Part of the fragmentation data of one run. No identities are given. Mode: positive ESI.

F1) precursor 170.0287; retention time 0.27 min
strong (>30%): 152.0297 147.0110 142.0340 124.0258
medium (5-30%): 153.0694 143.9927 112.8952 152.0652 105.0051 146.0326 160.0387

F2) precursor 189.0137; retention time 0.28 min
strong (>30%): 189.0150
medium (5-30%): 130.0848 100.0759 142.0328 160.0447 122.9197 171.0322 149.9998 166.0122 179.0356
weak (<5%): 95.0552 175.0493 180.0364 114.0926 172.1413 170.0927 170.0231 84.0611

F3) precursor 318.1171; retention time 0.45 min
strong (>30%): 137.0441 182.0787
medium (5-30%): 136.0731 165.0521 132.0995 316.1439 123.0436 119.0457 138.0461
weak (<5%): 137.0804 147.0450 183.1080 188.0931 183.0806 128.0679 186.0072 97.0282 176.0791

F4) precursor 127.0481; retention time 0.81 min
strong (>30%): 127.0490 84.9612
medium (5-30%): 102.9705 109.0263 85.9649 116.9643 83.8698

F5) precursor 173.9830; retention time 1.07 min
strong (>30%): 173.9819 132.9580
medium (5-30%): 142.9512 155.9686 118.0800 130.0977 150.0140 129.1016 165.0504 151.9702 150.9623 156.9686 168.9774 142.9273 86.0970 155.0638 133.1000

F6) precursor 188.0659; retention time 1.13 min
strong (>30%): 188.0675
medium (5-30%): 86.0970 154.0504 158.1108 86.0096 180.1217 141.0021 163.9611 165.0908 122.0749 110.0746 116.0687 159.9641 170.0211 142.0824 169.9850
weak (<5%): 95.0462 86.0727

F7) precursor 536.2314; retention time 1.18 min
strong (>30%): 166.0845 120.0799
medium (5-30%): 167.0878
weak (<5%): 121.0837 149.0598 152.0560 97.0313 145.0535 103.0503 534.2386 215.1400 533.2233 306.0856 369.1045 85.0297 137.0450 209.1018 149.1425

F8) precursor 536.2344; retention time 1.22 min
strong (>30%): 166.0841 120.0795
medium (5-30%): 167.0869 121.0822
weak (<5%): 149.0584 137.0446 387.1186 533.1638 534.1398 369.1035 150.0630 287.1251 388.1414 385.0696 158.0383 181.0673 324.0917 397.1234

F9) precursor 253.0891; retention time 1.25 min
strong (>30%): 137.0444
medium (5-30%): 136.0602 117.0523 180.0555
weak (<5%): 219.0490 110.0703 137.0877 104.1034 132.9574 210.0605 130.0856 207.0604 234.1887 207.1270 146.0929 150.9708 129.1034 147.0787

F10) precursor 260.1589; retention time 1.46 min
strong (>30%): 243.1332 242.1469 260.1614 113.0324 215.1361 86.0954
medium (5-30%): 197.1306 98.9771 129.0060 147.0754 185.1236 130.0808 227.7861 84.0438 114.0666 141.0546 132.0969 157.0387

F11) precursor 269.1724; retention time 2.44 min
strong (>30%): 269.1725 266.0323 191.0691 191.1394 84.0795
medium (5-30%): 93.0703 189.1288 233.1492 133.1000 86.0977 198.0898 215.1436 81.0706 251.1635 165.0913 107.0454 136.0738 192.0721

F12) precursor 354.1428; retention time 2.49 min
strong (>30%): 354.1430
medium (5-30%): 352.2184 225.0882 249.0966 130.0646 159.0855 150.0528 281.1279 120.0789 181.0985 293.1284 310.1365 152.0703 173.1106 282.1303 159.1130 263.1198 129.0995

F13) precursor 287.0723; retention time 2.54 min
strong (>30%): 287.0721
medium (5-30%): 110.0687 285.2769 86.0967 244.0278 211.0876 254.1323 257.2507 264.1827 209.0953 230.1113
weak (<5%): 147.1115 128.0769 260.1988 124.0489 204.1043 159.0939 174.0826

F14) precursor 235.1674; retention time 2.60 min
strong (>30%): 235.1657
medium (5-30%): 86.0943 107.0854 135.1183 120.0807 119.0856 129.0997 175.1514 217.1545 84.0782 155.1107 206.1321 180.0342 173.1299 194.0323 226.1249 217.0773 191.0162

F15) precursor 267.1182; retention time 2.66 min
strong (>30%): 267.1193 84.0802
medium (5-30%): 129.1015 84.0476 143.1146 153.1509 177.0567 209.1158 133.0300 139.9824 173.1342 165.1033 244.1266 144.0719 228.0322 97.0201 228.1871 244.2032

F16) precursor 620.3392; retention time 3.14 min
strong (>30%): 620.3351 120.0790 618.3484 262.1135 129.1032 617.3519 618.2853 201.1191
medium (5-30%): 617.3163 617.7951 86.0971 173.0888 136.0748 618.6584 159.0941 228.1300 234.1163 590.5365

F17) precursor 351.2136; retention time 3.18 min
strong (>30%): 86.0947 287.1991 349.1789 349.1483 130.0833 133.1018 84.0824 129.1031 120.0820 130.0650 333.2039 295.1997 289.1936 334.1735 136.0728 315.1908 235.1053 245.1251

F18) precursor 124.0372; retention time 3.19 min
strong (>30%): 124.0379
weak (<5%): 115.9593

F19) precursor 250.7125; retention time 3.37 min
strong (>30%): 250.7157
medium (5-30%): 233.1938 242.2095 159.1138 161.1329 214.1453 249.1762 131.0871 172.0795 153.1324 157.1228 173.1480 204.1388 238.0924 229.8043 178.1478 196.0903 143.0855

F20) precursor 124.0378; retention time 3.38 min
strong (>30%): 124.0380
medium (5-30%): 80.0475

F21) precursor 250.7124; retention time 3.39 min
strong (>30%): 233.1943 242.2102 147.1171
medium (5-30%): 161.1285 153.1342 159.1068 135.1198 131.0828 159.1302 234.1814 119.1099 145.0992 122.1073 214.1845 143.0539 218.7823 236.2117 199.1520

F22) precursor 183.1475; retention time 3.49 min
strong (>30%): 183.1453 156.1361
medium (5-30%): 159.9649 141.9557 85.0624 136.0776 115.9806 131.9633 97.9674
weak (<5%): 117.9794 181.0595 143.0715 165.0895 158.9720 162.0336 148.0550 177.9762 147.0398

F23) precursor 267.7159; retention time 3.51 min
strong (>30%): 250.2059 81.0697 236.2104 232.1817 246.1825
medium (5-30%): 126.1284 183.1124 259.2165 112.0764 193.0812 266.1372 157.1029 109.0999 161.1285 221.0605 145.0444 259.1930 228.1931

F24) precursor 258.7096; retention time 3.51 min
strong (>30%): 139.0375
medium (5-30%): 153.0495 107.0479 139.0126
weak (<5%): 140.0399 165.0602 175.1174 195.0089 157.0168 168.0543 121.0596 219.0617 107.0811 238.1786 147.1103 155.9697 123.0786 159.1155

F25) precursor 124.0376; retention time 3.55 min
strong (>30%): 124.0379
medium (5-30%): 97.1041

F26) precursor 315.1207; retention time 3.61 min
strong (>30%): 315.1238 149.0573 297.1089 133.0663 107.0477 313.1914
medium (5-30%): 251.1011 161.0570 209.1328 131.0819 148.0749 296.0810 114.0654 120.0832 121.0644 296.1784 255.0790 132.0870

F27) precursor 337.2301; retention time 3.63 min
strong (>30%): 288.2441 270.2346 233.1951
medium (5-30%): 288.7467 270.7360 289.2494 335.1468 209.1330 203.2222 189.1668 273.1525 196.1637 112.1109 133.0634 271.2439 185.1278 110.0682 179.1471

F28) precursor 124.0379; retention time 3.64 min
strong (>30%): 124.0379
medium (5-30%): 95.0858

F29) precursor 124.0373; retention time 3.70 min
strong (>30%): 124.0384
medium (5-30%): 109.0399

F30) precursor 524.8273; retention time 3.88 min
strong (>30%): 133.0848 89.0587 177.1099 221.1366 524.8258
medium (5-30%): 516.3179 243.1483 188.1017 516.8203 210.1153 265.1610 199.1281 155.1040 166.0907 254.1404 298.1708 523.2607 487.3118

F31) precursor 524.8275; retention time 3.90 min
strong (>30%): 89.0595 133.0838 524.8273 177.1123 120.0792
medium (5-30%): 210.1117 523.2642 516.3167 523.3163 221.1326 522.2556 263.1436 254.1423 243.1481 188.1056 87.0408 90.0619 134.0897

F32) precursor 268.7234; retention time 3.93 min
strong (>30%): 242.2091
medium (5-30%): 251.2154 233.1936 187.1505
weak (<5%): 83.0840 243.2115 259.7204 161.1296 194.1595 107.0861 185.1448 268.7213 229.1635 241.2012 179.1435 251.1867 81.0698 202.1767

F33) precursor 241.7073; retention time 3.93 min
strong (>30%): 233.1956
medium (5-30%): 107.0835 147.1142 106.0920 135.1159 112.1133 158.1144 198.1572 178.1401 220.1359 211.1481 167.0577 112.0757 105.0709 138.1016 225.1624 105.0385 142.0712

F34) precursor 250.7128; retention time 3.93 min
strong (>30%): 242.2076 233.1950
medium (5-30%): 185.1269 184.1420 212.1526 202.1767 207.1837 232.0948 158.1000 208.1742 230.1009 107.0861 112.0720 98.0625 143.0814 161.9816 222.1442 152.1288

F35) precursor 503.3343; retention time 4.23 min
strong (>30%): 485.3294 467.3157 503.3350 203.1381 449.3050 231.1735 422.3132 107.0866
medium (5-30%): 197.1282 160.1207 86.0945 369.1964 501.3148 136.0728 486.3364 227.1756 423.3170 468.3056

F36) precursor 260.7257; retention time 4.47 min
strong (>30%): 243.2230 135.1156 259.1342 81.0689 252.7241 251.7278 159.1138 203.0798 159.1380
medium (5-30%): 251.1680 227.1611 173.1140 164.1210 194.1847 248.0411 149.1279 175.1611 254.1525

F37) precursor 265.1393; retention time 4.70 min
strong (>30%): 265.1378
medium (5-30%): 147.1109 199.0780 150.0651 227.1337 128.0276 231.1054 97.1057 163.0856 179.1031 154.0698 226.0900 158.0899
weak (<5%): 127.0301 224.7744 214.1587 95.0853 113.0903

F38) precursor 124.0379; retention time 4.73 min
strong (>30%): 124.0380
weak (<5%): 80.0499

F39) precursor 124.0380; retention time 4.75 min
strong (>30%): 124.0384
medium (5-30%): 113.9613

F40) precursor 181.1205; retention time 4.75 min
strong (>30%): 181.1206
medium (5-30%): 140.0022 163.1062 87.0428 109.0996 136.1164 164.1136 176.0247 153.1293 135.1119 98.9749 159.9671
weak (<5%): 146.1020 149.1074 155.9865 97.9644 121.9560 131.9683

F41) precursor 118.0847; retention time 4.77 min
strong (>30%): 118.0862
medium (5-30%): 109.9607

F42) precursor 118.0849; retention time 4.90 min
strong (>30%): 118.0865
medium (5-30%): 83.1093

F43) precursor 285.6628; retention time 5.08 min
strong (>30%): 224.1232 233.1284 215.1184 242.1329 206.1121 272.1526 251.1401 260.1427
medium (5-30%): 283.1635 274.1505 263.1456 235.0960 178.1007 199.0607 133.0994 217.1183 81.0682 167.0383

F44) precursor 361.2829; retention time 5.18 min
strong (>30%): 361.2860 359.3166
medium (5-30%): 341.3169 143.0840 323.2560 109.0996 181.1665 326.2433 130.9995 167.0675 344.2610 336.2268 175.0740 286.1245 359.2151 290.2563 315.1673 320.6750

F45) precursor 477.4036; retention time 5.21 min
strong (>30%): 477.4044 177.1623 457.3326 459.3961
medium (5-30%): 441.3862 439.3124 189.1623 458.3401 110.0678 442.3861 178.1631 135.1169 460.4012 173.1289 187.1489 201.1588 119.0811 474.3071

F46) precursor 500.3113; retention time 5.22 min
strong (>30%): 142.0245 171.1122
medium (5-30%): 161.1309 500.3134 464.2808 421.3096 484.3219 467.2939 137.0475 247.1759 483.3426 121.1018 213.1659 119.0843 301.1480 497.3221 157.1050 208.0632

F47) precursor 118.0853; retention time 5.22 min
strong (>30%): 118.0853
medium (5-30%): 117.0685 117.0176 118.0301

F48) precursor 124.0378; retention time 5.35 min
strong (>30%): 124.0373
medium (5-30%): 99.9482

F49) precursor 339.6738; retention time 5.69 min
strong (>30%): 316.6575 317.1603 305.1493
medium (5-30%): 328.1662 317.6627 328.6639 306.1539 318.1658
weak (<5%): 318.6573 121.1004 179.9813 187.1108 225.0400 319.1631 173.1347 217.0939 224.1308 329.1707

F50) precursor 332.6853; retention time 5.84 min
strong (>30%): 321.1732 321.6799 309.6674 262.1360
medium (5-30%): 331.0776 91.0522 310.1711 271.1424 149.0615 281.2394 281.1583 295.2307 331.1807 280.1462 248.1380 322.1722 312.1906 279.1461

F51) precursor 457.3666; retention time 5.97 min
strong (>30%): 457.3642 421.3374 173.1319 439.3526 133.0996 455.3068 189.1623 161.1330 159.1156 109.1021 135.1160 95.0850 177.1608 119.0848 107.0825 201.1600 213.1596 121.0983

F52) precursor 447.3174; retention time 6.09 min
strong (>30%): 447.3185
medium (5-30%): 431.3115 271.2010 289.2159 416.2328 159.1168 163.1120 409.3005 175.1442 81.0713 444.3554 297.1309 445.2856 143.1035 253.1942 445.1945 156.0720 413.3054

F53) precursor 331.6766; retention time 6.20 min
strong (>30%): 320.1671 320.6724 309.1631 317.6662 279.1364 125.0958 171.1005
medium (5-30%): 189.1081 277.2123 277.1462 270.1413 208.1419 151.1422 297.2422 296.2265 319.3800 173.1160 277.2419

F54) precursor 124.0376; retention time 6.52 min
strong (>30%): 124.0382
medium (5-30%): 113.9663

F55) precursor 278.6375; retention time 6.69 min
strong (>30%): 240.0967 184.0723
medium (5-30%): 124.9968 121.0987 169.9642 248.1269 83.0871 181.0962 208.1047 198.9616 218.0793 241.1024 110.9714 180.9557 258.0031 158.9365 255.1388 130.9970

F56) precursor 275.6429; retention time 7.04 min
strong (>30%): 228.0447
medium (5-30%): 195.0685 159.1165 99.9855 147.1176 111.0801 178.0228 130.9989 81.0727 229.0517 95.0823 122.0262 194.0587 272.0157 133.0904 141.0548 157.1021 159.0835

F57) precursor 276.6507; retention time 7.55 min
strong (>30%): 256.0095 137.1307 259.1432 93.0710 135.9153 183.1391 267.8783 91.0573 141.1625 123.1162 156.0068 184.0718 231.9551 259.0078 268.1505 213.9469 224.0989 226.0108

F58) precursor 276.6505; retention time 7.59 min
strong (>30%): 137.1322 136.9276 219.2048 159.0344 190.9656 88.0441 163.1070 149.0083 184.0627 189.0024 222.1413 133.0999 222.1130 268.1377 81.0559 131.0852 167.0462 171.1401

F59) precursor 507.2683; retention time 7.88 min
strong (>30%): 507.2668
medium (5-30%): 195.0011 184.0715 313.2719 176.9919 104.1065
weak (<5%): 415.2200 339.2812 365.3007 269.0370 433.2345 327.2841 314.2787 434.2246 239.2434 461.2630 170.0552 246.9832

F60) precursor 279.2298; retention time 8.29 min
strong (>30%): 279.2296
medium (5-30%): 95.0835 130.0705 240.1021 184.0739 244.2144 93.0703 109.0617 95.0466 167.0989 225.9858 145.1018 235.1717 175.0506 184.0417 156.0363 210.1609 165.1201

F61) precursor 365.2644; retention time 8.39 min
strong (>30%): 365.2649 363.2486
medium (5-30%): 123.0419 345.2801
weak (<5%): 163.0772 346.2822 223.1169 137.0568 317.2004 363.3228 316.3884 363.1906 81.0599 125.0826 346.2135 97.1006 346.3316 84.0880

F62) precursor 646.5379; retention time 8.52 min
strong (>30%): 346.2701
medium (5-30%): 347.2728 324.2857 345.2339 348.2737 644.4897
weak (<5%): 89.0597 217.1319 644.5517 459.2829 104.1037 320.2259 644.3607 643.9802 495.3677 643.5203 258.1545 463.2773

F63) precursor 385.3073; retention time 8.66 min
strong (>30%): 385.3129
medium (5-30%): 327.1624 235.1708 147.1145 135.1162 149.1302 201.1593 383.3691 321.2460 223.1576 275.2000 189.1583 282.2787 119.0848 275.1756 339.2639 90.0883 292.2334

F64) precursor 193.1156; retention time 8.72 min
strong (>30%): 135.0432 167.0235 149.0149 154.0733 112.9906 130.9832 166.9764 131.0004 134.0643
medium (5-30%): 118.9633 105.0680 120.9582 176.9756 179.9932 137.1244

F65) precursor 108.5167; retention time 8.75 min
strong (>30%): 87.0034 96.0071 77.9975 86.0077 107.0064
medium (5-30%): 90.9477

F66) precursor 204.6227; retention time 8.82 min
strong (>30%): 193.1151
medium (5-30%): 130.9993 149.0103 167.0214 184.1096 202.1153 95.0836 98.9745 111.1145
weak (<5%): 81.0677 93.0636 121.0981 123.1178 151.0444 194.1199 176.8169 163.1488 149.1288

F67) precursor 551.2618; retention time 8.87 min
strong (>30%): 551.2645
medium (5-30%): 523.2656 407.2236 495.2724 524.2753
weak (<5%): 479.2109 435.2165 408.2243 451.2570 535.2366 124.9936 536.2336 463.2105 508.2491 104.1030 184.0668 527.9809 421.2357

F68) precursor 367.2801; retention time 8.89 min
strong (>30%): 367.2802
medium (5-30%): 365.2646 201.1608 357.8216 310.3048 306.1247 352.3207 275.2392 256.2255 301.2178
weak (<5%): 324.3168 205.2008 307.1267 162.1245 180.0269 275.1848 312.1940 336.1731

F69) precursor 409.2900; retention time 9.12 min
strong (>30%): 409.2899
medium (5-30%): 183.0379 335.1642
weak (<5%): 407.2637 389.2532 283.2643 155.0087 203.0539 378.7618 211.1402 299.2614 353.1756 372.6839 386.2507 193.0814 198.0080 282.1032 117.0274

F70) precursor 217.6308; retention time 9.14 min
strong (>30%): 206.1229 197.1192 131.0000 149.0106
medium (5-30%): 95.0858 121.0998 81.0709 112.9878 147.1187 149.1353 167.0200
weak (<5%): 207.1183 134.9914 100.9925 135.1149 206.0779 137.1315 97.0978

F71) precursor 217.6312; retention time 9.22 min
strong (>30%): 197.1194 206.1246 131.0007
medium (5-30%): 109.0993 118.0835 203.0847 149.0110 163.1435 167.0201 207.1158 130.9817 133.9578
weak (<5%): 127.1104 112.9883 208.8133

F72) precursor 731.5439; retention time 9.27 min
strong (>30%): 377.2654 184.0712
medium (5-30%): 378.2683
weak (<5%): 124.9999 185.0765 729.4615 374.2606 729.3413 164.1223 394.2398 496.3315 551.3921 590.9323 728.5145 728.5641 324.3053 326.2371 186.0787

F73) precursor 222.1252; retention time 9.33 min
strong (>30%): 222.1253
medium (5-30%): 185.1066 149.0100 167.0217 130.9966 95.0834 213.0897 91.0532 134.1048 162.0573 182.0034 135.1172 97.9641 115.0550 98.9733 176.0448
weak (<5%): 213.1193 136.0825

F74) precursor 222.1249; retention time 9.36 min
strong (>30%): 222.1221
medium (5-30%): 117.0669 131.0006 167.0182 149.0094 126.9697 95.0832 158.1041 159.0913 200.9710 139.9850 146.9904 165.0567 206.9974 105.0706 128.9856 160.1167 184.8852

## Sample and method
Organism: Mus musculus
MS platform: maXis
Preparation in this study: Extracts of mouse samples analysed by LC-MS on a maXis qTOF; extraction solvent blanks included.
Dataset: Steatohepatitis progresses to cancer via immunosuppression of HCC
